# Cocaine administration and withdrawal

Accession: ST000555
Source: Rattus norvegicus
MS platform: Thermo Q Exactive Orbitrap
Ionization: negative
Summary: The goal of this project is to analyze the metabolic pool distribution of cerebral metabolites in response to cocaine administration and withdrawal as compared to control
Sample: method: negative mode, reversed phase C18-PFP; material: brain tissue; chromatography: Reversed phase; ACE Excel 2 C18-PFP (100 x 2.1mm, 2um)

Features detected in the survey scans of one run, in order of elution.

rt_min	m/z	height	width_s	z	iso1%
0.53	380.1	6.6e3	2	1	26
0.55	304.1	2.3e4	2	1	20
0.55	404.1	6.4e3	3	-	-
0.55	298.1	6.2e3	2	-	-
0.55	205.0	3.4e4	2	1	11
0.55	233.0	1.3e4	2	1	15
0.55	191.0	1.1e4	2	1	16
0.56	579.1	1.8e4	3	1	26
0.57	303.2	2.4e4	2	-	-
0.58	133.1	2.6e4	4	-	-
0.58	236.1	1.1e4	2	-	-
0.58	514.7	7.0e3	2	-	-
0.58	585.9	5.9e3	2	-	-
0.58	560.0	2.1e4	2	1	26
0.58	115.0	1.8e4	4	-	-
0.58	416.9	1.2e4	2	-	-
0.58	169.0	7.7e3	2	-	-
0.59	472.0	3.9e4	2	1	16
0.59	562.6	3.4e4	2	-	-
0.59	85.0	3.3e4	3	-	-
0.59	484.7	2.2e4	2	-	-
0.59	538.6	2.1e4	3	-	-
0.59	153.0	1.6e4	3	-	-
0.59	650.6	1.6e4	2	-	-
0.59	586.5	1.4e4	1	-	-
0.59	460.9	1.3e4	3	-	-
0.59	372.1	7.7e3	2	-	-
0.59	392.7	7.6e3	2	-	-
0.59	724.6	6.1e3	2	-	-
0.59	87.0	3.8e4	3	-	-
0.59	161.1	3.1e4	3	-	-
0.59	145.0	3.1e4	2	-	-
0.59	530.9	1.9e4	2	-	-
0.59	199.0	1.8e4	2	-	-
0.59	495.1	1.6e4	2	-	-
0.59	735.9	9.6e3	2	-	-
0.59	552.1	9.4e3	2	-	-
0.59	601.0	9.4e3	1	1	56
0.59	231.0	9.1e3	2	-	-
0.59	424.9	6.9e3	2	-	-
